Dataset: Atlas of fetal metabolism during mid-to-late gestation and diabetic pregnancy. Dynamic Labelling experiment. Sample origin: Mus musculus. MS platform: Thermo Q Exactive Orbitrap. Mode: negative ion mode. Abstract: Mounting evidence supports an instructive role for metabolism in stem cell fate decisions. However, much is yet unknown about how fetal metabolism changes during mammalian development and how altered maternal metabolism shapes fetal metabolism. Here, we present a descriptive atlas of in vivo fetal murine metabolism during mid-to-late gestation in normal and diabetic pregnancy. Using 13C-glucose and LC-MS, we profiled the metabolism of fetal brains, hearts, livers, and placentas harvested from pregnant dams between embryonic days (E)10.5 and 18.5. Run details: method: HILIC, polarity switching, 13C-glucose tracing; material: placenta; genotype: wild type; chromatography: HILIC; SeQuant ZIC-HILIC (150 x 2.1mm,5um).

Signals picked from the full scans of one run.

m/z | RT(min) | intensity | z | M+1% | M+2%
299.2585 | 1.69 | 2.7e5 | - | - | -
738.5059 | 1.69 | 2.7e5 | - | - | -
764.5212 | 1.69 | 2.6e5 | 1 | 56 | -
308.2952 | 1.74 | 1.8e6 | 1 | 23 | -
199.1692 | 1.74 | 1.0e6 | 1 | 11 | -
866.5530 | 1.74 | 9.5e5 | 1 | 57 | -
868.5682 | 1.74 | 7.0e5 | 1 | 59 | -
339.2276 | 1.74 | 6.6e5 | - | - | -
248.0796 | 1.74 | 4.8e5 | - | - | -
310.3105 | 1.74 | 4.7e5 | - | - | -
134.8932 | 1.74 | 4.1e5 | - | - | -
536.5030 | 1.74 | 3.3e5 | - | - | -
374.1997 | 1.74 | 3.2e5 | - | - | -
269.2118 | 1.74 | 2.9e5 | - | - | -
408.2048 | 1.74 | 2.9e5 | 1 | 39 | -
894.5841 | 1.74 | 2.8e5 | 1 | 65 | -
572.4801 | 1.74 | 2.7e5 | - | - | -
336.3267 | 1.74 | 2.6e5 | - | - | -
840.5372 | 1.74 | 2.5e5 | 1 | 51 | -
280.2637 | 1.78 | 3.6e8 | 1 | 19 | 2
278.2484 | 1.78 | 4.2e7 | 1 | 19 | -
254.2482 | 1.78 | 1.9e7 | 1 | 17 | 1
282.2794 | 1.78 | 1.1e7 | 1 | 19 | -
292.2275 | 1.78 | 5.9e6 | 1 | 19 | -
296.2587 | 1.78 | 5.1e6 | 1 | 14 | -
294.2429 | 1.78 | 2.7e6 | 1 | 21 | -
842.5532 | 1.78 | 2.6e6 | 1 | 49 | -
205.1587 | 1.78 | 2.0e6 | 1 | 14 | -
276.2328 | 1.78 | 1.3e6 | - | - | -
324.2538 | 1.78 | 9.9e5 | - | - | -
70.0659 | 1.78 | 8.2e5 | - | - | -
310.2378 | 1.78 | 7.7e5 | - | - | -
170.1173 | 1.78 | 7.2e5 | - | - | -
308.2592 | 1.78 | 6.4e5 | - | - | -
186.1123 | 1.78 | 5.7e5 | - | - | -
308.2224 | 1.78 | 4.7e5 | - | - | -
341.2437 | 1.78 | 3.5e5 | - | - | -
393.2150 | 1.78 | 3.0e5 | - | - | -
290.2128 | 1.78 | 2.8e5 | - | - | -
377.2199 | 1.78 | 2.7e5 | - | - | -
